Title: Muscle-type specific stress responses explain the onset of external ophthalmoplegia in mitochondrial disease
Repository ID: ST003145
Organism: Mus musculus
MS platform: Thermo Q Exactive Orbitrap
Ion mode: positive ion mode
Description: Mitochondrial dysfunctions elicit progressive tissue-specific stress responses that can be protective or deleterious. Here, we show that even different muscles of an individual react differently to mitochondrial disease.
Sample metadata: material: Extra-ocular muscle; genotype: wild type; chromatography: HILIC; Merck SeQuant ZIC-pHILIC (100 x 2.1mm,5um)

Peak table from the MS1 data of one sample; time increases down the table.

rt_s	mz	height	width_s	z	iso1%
624	139.123	2.7e5	47	-	-
624	130.022	2.0e5	8	-	-
625	473.085	9.9e5	14	-	-
625	723.113	8.1e5	14	-	-
625	635.094	6.0e5	14	-	-
625	258.068	4.6e5	12	-	-
625	247.140	3.6e5	13	-	-
625	97.027	1.4e5	8	-	-
626	98.984	5.5e5	9	-	-
626	262.103	3.1e5	7	-	-
626	55.672	3.0e5	7	-	-
626	60.081	2.5e5	9	-	-
627	124.999	1.7e6	7	-	-
627	258.219	1.0e6	9	-	-
627	770.117	9.4e5	13	-	-
627	284.106	8.1e5	14	-	-
627	605.173	6.8e5	10	-	-
627	86.096	5.5e5	10	-	-
627	75.100	3.7e5	9	-	-
628	751.094	2.2e6	16	1	22
628	598.099	1.4e6	14	-	-
628	58.065	1.1e6	9	-	-
628	55.673	9.7e5	15	-	-
628	394.078	6.4e5	15	-	-
628	504.064	6.4e5	14	-	-
628	508.139	6.2e5	12	-	-
628	697.601	6.2e5	12	-	-
628	254.036	6.1e5	17	-	-
628	58.064	5.5e5	9	-	-
628	736.122	5.4e5	9	-	-
628	71.073	4.8e5	10	-	-
628	97.040	3.3e5	50	-	-
628	97.028	2.9e5	9	-	-
629	104.107	1.8e6	10	-	-
629	64.526	1.0e6	12	-	-
629	126.059	9.2e5	15	-	-
629	633.153	8.6e5	10	-	-
629	705.613	8.4e5	8	-	-
629	126.013	8.2e5	15	-	-
629	126.036	7.9e5	13	-	-
629	395.073	7.7e5	15	-	-
629	125.984	7.5e5	16	-	-
629	768.621	7.4e5	13	2	141
629	126.031	7.3e5	12	-	-
629	98.984	6.8e5	6	-	-
629	69.563	5.5e5	9	-	-
629	57.565	3.6e5	14	-	-
629	166.062	2.5e5	8	-	-
631	634.593	1.5e6	14	1	41
631	295.026	1.1e6	17	-	-
631	145.044	9.3e5	19	-	-
631	562.082	8.0e5	15	-	-
631	80.964	5.2e5	19	-	-
631	59.073	4.4e5	7	-	-
631	257.670	3.2e5	9	-	-
632	768.120	2.1e6	16	1	49
632	253.041	1.5e6	19	-	-
632	257.998	1.0e6	12	-	-
632	645.102	9.2e5	13	-	-
632	437.067	8.2e5	14	-	-
632	86.096	6.7e5	7	-	-
632	753.091	6.3e5	15	-	-
632	187.038	4.3e5	13	-	-
632	174.087	3.5e5	6	-	-
632	258.552	3.3e5	9	-	-
632	64.969	3.0e5	15	-	-
633	697.100	1.6e6	13	1	64
633	454.093	9.2e5	16	-	-
633	72.081	5.9e5	27	-	-
633	312.053	5.5e5	17	-	-
633	383.124	5.0e5	10	-	-
633	758.167	4.0e5	9	-	-
634	644.106	7.8e5	6	-	-
635	127.019	2.2e6	19	-	-
635	664.115	1.9e6	15	1	35
635	252.035	9.1e5	19	-	-
636	72.055	1.7e6	6	-	-
636	82.053	1.2e6	65	-	-
636	126.030	1.0e6	14	-	-
636	118.122	8.7e5	13	-	-
638	57.045	1.5e6	5	-	-
638	126.060	8.3e5	7	-	-
639	590.113	1.8e6	8	-	-
639	757.148	9.2e5	6	-	-
639	127.028	6.5e5	16	-	-
641	382.105	1.8e6	8	-	-
641	433.105	1.2e6	9	-	-
645	91.667	5.1e5	14	-	-
647	775.314	6.9e5	8	-	-
648	656.353	1.7e6	7	-	-
649	361.165	1.7e6	16	-	-
649	781.367	9.9e5	7	-	-
650	388.160	1.9e6	14	-	-
650	115.050	1.4e6	19	-	-
652	186.106	1.0e6	12	-	-
653	278.146	2.0e6	13	-	-
655	101.071	1.5e6	10	-	-
656	129.066	1.3e6	13	-	-
657	343.164	1.5e6	32	-	-
658	102.055	2.3e6	13	-	-
